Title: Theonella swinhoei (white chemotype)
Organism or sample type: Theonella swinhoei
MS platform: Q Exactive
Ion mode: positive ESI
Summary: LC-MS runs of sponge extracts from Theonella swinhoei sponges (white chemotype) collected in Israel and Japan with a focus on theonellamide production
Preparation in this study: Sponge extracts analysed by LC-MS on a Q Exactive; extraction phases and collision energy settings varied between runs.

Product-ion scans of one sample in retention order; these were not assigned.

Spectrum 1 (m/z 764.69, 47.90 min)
m/z,RelativeIntensity
391.336,1000
409.346,428
392.339,345
169.101,249
227.200,156
265.195,156
410.350,133
223.148,119
197.132,88
175.133,82
211.148,80
237.164,70
209.132,68
264.187,67
171.117,58
307.265,55
251.180,48
323.274,43
338.342,42
393.343,42
170.105,35
266.198,35
363.304,34
187.112,33
233.175,33
225.164,32
411.355,32
183.117,31

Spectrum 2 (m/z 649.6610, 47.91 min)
m/z,RelativeIntensity
312.326,1000
313.329,226
59.050,188
57.034,32
117.091,29
87.045,27
314.332,20
115.075,19
99.081,11

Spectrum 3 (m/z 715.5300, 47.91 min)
m/z,RelativeIntensity
713.517,1000
715.523,189
227.200,40
175.133,36
233.175,22
157.123,15
228.204,10

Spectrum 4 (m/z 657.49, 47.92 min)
m/z,RelativeIntensity
175.133,1000
157.122,453
233.175,452
227.200,380
319.311,169
338.341,147
307.263,134
505.334,99
176.136,97
321.313,90
291.216,86
563.378,81
159.138,79
311.294,75
309.227,75
303.304,70
234.178,69
621.418,68
447.291,67
389.250,66
251.185,63
173.117,62
149.132,62
312.326,59
409.273,57
367.268,57
215.164,56
655.477,50

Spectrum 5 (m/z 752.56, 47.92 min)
m/z,RelativeIntensity
227.200,1000
255.232,538
199.169,444
228.204,161
256.235,103
413.266,99
200.173,59
175.133,55
414.268,40
301.141,30
307.263,26
233.174,25
157.122,19

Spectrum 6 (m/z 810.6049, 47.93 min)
m/z,RelativeIntensity
117.091,1000
115.076,719
175.133,573
157.122,285
440.409,248
233.174,208
227.200,160
149.023,140
133.086,136
441.414,89
307.263,82
118.095,67
113.060,67
199.169,55
431.167,50
116.079,47
291.217,46
159.138,46
176.136,44
135.117,42
410.273,41
454.389,40
123.117,37
251.185,36
171.137,33
309.279,23
173.117,22
121.101,22

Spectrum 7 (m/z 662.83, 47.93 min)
m/z,RelativeIntensity
175.133,1000
326.341,994
174.992,788
233.174,503
157.122,378
251.000,220
327.345,188
338.342,170
227.200,143
307.263,130
255.232,121
495.265,119
621.417,115
563.378,104
505.335,101
303.304,100
321.314,99
447.292,98
176.136,98
291.215,97
159.138,92
409.273,76
149.133,74
389.251,72
197.154,65
309.227,64
367.269,61
173.117,59

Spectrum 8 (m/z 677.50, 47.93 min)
m/z,RelativeIntensity
338.341,1000
303.304,987
321.315,755
149.132,466
339.344,354
304.308,307
163.148,282
322.318,264
177.164,183
167.143,146
142.123,138
153.127,138
191.179,129
219.210,122
247.242,118
205.195,109
198.185,101
184.169,95
212.201,92
156.138,91
226.216,56
181.159,52
254.247,52
195.174,51
240.232,50
151.148,47
170.153,44
164.152,43

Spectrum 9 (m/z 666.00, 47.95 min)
m/z,RelativeIntensity
174.992,1000
175.133,557
359.028,317
176.989,310
326.341,255
149.023,248
157.122,245
233.174,213
251.000,173
227.200,166
252.997,148
339.324,132
520.299,120
327.346,97
338.342,95
148.025,84
285.010,83
225.043,82
307.263,67
239.094,66
360.028,66
299.062,65
176.136,57
167.055,56
159.138,53
149.043,52
447.293,51
291.215,49

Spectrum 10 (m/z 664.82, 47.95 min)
m/z,RelativeIntensity
175.133,1000
174.992,863
326.341,728
157.122,430
233.174,406
227.200,240
327.345,194
251.000,185
176.989,174
339.323,163
359.027,162
338.341,134
252.997,113
307.263,110
303.304,100
176.136,98
159.138,95
291.216,86
367.268,84
447.293,84
563.374,84
309.227,81
149.023,80
505.336,77
321.315,71
621.419,70
149.133,65
311.294,62

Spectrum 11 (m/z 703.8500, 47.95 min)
m/z,RelativeIntensity
312.326,1000
364.803,524
175.133,486
365.304,390
149.023,333
359.028,332
285.009,332
355.070,329
227.200,316
299.061,289
367.318,251
313.329,243
233.174,240
409.274,197
157.122,196
410.273,165
223.063,149
356.070,143
365.804,132
225.043,127
360.029,125
395.269,118
361.026,99
300.063,95
286.009,90
505.334,90
357.068,82
621.418,82

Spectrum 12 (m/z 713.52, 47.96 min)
m/z,RelativeIntensity
713.517,1000
228.204,142
227.200,141
229.206,72
175.133,43
230.209,20
233.174,20
157.122,17
376.317,14
338.341,10
513.341,10
149.023,6
307.262,6

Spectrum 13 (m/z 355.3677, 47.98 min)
m/z,RelativeIntensity
83.086,1000
97.102,952
69.071,857
95.086,657
57.071,557
81.071,545
71.086,490
111.117,432
135.117,407
109.102,390
121.101,363
100.076,285
114.092,279
85.102,277
149.133,271
97.065,225
111.081,224
107.086,224
67.055,217
55.055,214
123.117,207
125.096,195
128.107,176
93.070,167
163.148,151
139.112,127
86.061,122
125.133,118

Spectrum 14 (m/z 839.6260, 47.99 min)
m/z,RelativeIntensity
227.201,1000
117.091,674
503.399,462
175.133,384
389.222,346
157.122,183
233.174,165
449.338,138
504.400,132
228.204,126
390.227,126
283.263,116
239.107,116
133.086,113
241.216,107
445.285,100
199.169,97
255.231,94
307.262,91
341.212,85
149.024,85
171.138,76
679.459,68
184.073,64
299.062,63
621.418,62
737.500,59
333.160,54

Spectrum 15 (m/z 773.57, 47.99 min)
m/z,RelativeIntensity
409.274,1000
410.275,301
175.133,228
391.263,184
233.175,125
299.061,99
355.069,93
359.028,88
307.263,88
285.009,71
184.073,68
438.372,62
227.200,44
437.269,36
338.343,35
435.367,32
407.257,32
392.267,31
291.216,27
308.266,27
223.064,22
225.043,21
563.376,20
389.248,20
176.136,19
737.501,19
303.305,18
434.354,18

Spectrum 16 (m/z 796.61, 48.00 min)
m/z,RelativeIntensity
283.263,1000
171.138,723
227.200,392
284.266,203
172.141,73
175.133,66
228.204,57
167.034,47
199.169,33
233.175,32
307.262,28
255.231,28
410.272,17
459.362,13
338.341,12
285.269,11
523.472,11
215.164,11

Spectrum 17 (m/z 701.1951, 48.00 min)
m/z,RelativeIntensity
364.803,1000
312.326,901
175.133,740
365.304,566
359.028,463
355.069,437
285.009,410
233.175,362
299.061,355
409.274,347
157.122,275
149.023,271
223.064,179
227.200,179
365.805,174
410.275,144
361.327,142
313.329,139
356.070,134
225.043,124
360.029,118
395.269,111
621.419,103
360.323,99
679.459,94
291.216,92
505.334,90
307.262,87

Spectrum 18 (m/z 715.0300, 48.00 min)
m/z,RelativeIntensity
713.517,1000
227.200,36
175.133,35
233.175,17
157.122,13
228.204,11

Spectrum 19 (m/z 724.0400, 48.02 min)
m/z,RelativeIntensity
175.133,1000
227.200,686
233.174,467
157.122,430
307.262,206
338.341,177
621.421,169
309.280,137
447.292,135
563.374,126
228.203,125
409.274,125
449.398,125
679.461,121
199.169,118
255.231,117
314.269,117
505.334,108
303.303,102
389.248,99
410.273,97
413.265,89
176.136,81
299.061,78
159.138,75
367.267,47
309.226,46
234.177,44

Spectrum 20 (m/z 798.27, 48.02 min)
m/z,RelativeIntensity
283.263,1000
171.138,757
227.200,700
284.266,302
228.204,128
172.141,107
167.034,102
175.133,98
233.175,59
255.232,55
199.169,55
410.273,39
285.269,34
307.262,30
338.341,19
795.537,17
409.268,16
219.175,13
291.215,13
679.462,13
175.147,12
229.207,12
796.546,11

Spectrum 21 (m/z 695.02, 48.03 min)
m/z,RelativeIntensity
227.200,1000
228.204,666
229.206,115
175.133,51
338.341,46
233.175,27
303.304,23
321.316,22
157.122,22
255.232,21
360.323,19
256.235,19
357.314,16
357.817,15

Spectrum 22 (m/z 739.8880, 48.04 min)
m/z,RelativeIntensity
299.062,1000
227.200,756
175.133,649
359.028,451
233.175,337
167.056,260
344.976,256
157.122,224
239.095,181
300.062,181
228.204,170
307.263,158
225.043,154
737.505,128
285.010,126
360.028,108
409.274,94
679.460,82
563.377,74
621.418,73
291.216,73
447.293,68
737.655,64
505.336,62
312.326,62
345.976,61
176.136,59
283.031,59

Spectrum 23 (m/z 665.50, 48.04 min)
m/z,RelativeIntensity
174.992,1000
175.133,959
326.342,761
157.122,447
233.175,426
359.028,306
227.200,267
149.023,256
327.345,251
176.989,205
251.000,183
339.323,152
505.334,149
338.342,128
291.216,109
252.997,107
176.136,104
307.263,99
225.043,97
563.378,96
159.138,91
389.251,91
447.293,91
285.010,87
367.269,87
303.304,79
149.133,75
621.418,73

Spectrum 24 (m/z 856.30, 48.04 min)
m/z,RelativeIntensity
363.172,1000
227.200,580
241.216,451
307.109,284
364.175,265
225.043,244
255.232,244
307.263,204
233.175,204
854.588,170
419.235,169
239.095,166
213.185,150
389.160,144
853.584,140
299.062,139
228.204,108
359.028,102
195.084,94
251.046,88
338.342,83
358.196,82
242.219,79
420.238,63
256.235,61
308.112,56
355.069,55
285.010,55

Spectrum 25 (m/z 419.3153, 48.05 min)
m/z,RelativeIntensity
149.023,1000
71.086,446
85.102,256
57.071,236
150.027,94
72.090,28
58.074,16
80.050,16
86.105,14
89.060,14
121.064,10

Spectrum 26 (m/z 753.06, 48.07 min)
m/z,RelativeIntensity
227.200,1000
228.204,158
283.263,134
255.232,118
171.138,115
199.169,107
413.266,73
175.133,70
233.175,39
414.269,35
157.122,30
307.262,28
284.266,27
256.235,23
301.141,22
200.173,18
172.141,16
229.206,12

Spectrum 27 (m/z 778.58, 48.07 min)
m/z,RelativeIntensity
227.200,1000
285.009,505
299.061,501
355.070,485
359.028,462
283.263,332
441.297,314
171.138,253
356.070,239
360.028,216
300.062,189
357.068,166
225.043,163
223.064,158
361.026,158
286.010,155
175.133,150
301.059,128
287.007,108
442.301,100
167.055,92
233.174,77
268.978,57
255.232,57
199.169,52
284.266,49
224.064,46
344.975,43

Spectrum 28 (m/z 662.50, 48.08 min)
m/z,RelativeIntensity
326.341,1000
175.133,875
174.992,479
233.175,398
157.122,329
227.201,171
327.344,160
338.342,139
307.263,114
251.000,111
563.377,108
621.418,107
505.333,94
291.216,92
447.292,91
303.303,81
176.137,80
495.268,75
409.276,67
389.250,63
149.132,62
255.232,62
321.315,61
367.270,59
199.169,53
159.138,51
309.227,47
439.202,43

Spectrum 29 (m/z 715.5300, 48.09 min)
m/z,RelativeIntensity
713.517,1000
715.523,203
175.133,51
227.200,40
233.175,27
157.122,22
338.342,13

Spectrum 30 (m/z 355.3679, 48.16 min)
m/z,RelativeIntensity
83.086,1000
97.102,966
69.071,868
57.071,593
95.086,573
81.070,518
71.086,486
135.117,460
111.117,428
121.101,405
109.102,385
114.092,338
100.076,312
85.102,311
149.132,289
111.081,261
97.065,243
107.086,226
123.117,200
55.055,197
125.096,187
67.055,185
93.070,172
128.107,164
163.148,153
303.304,137
139.112,136
86.061,132
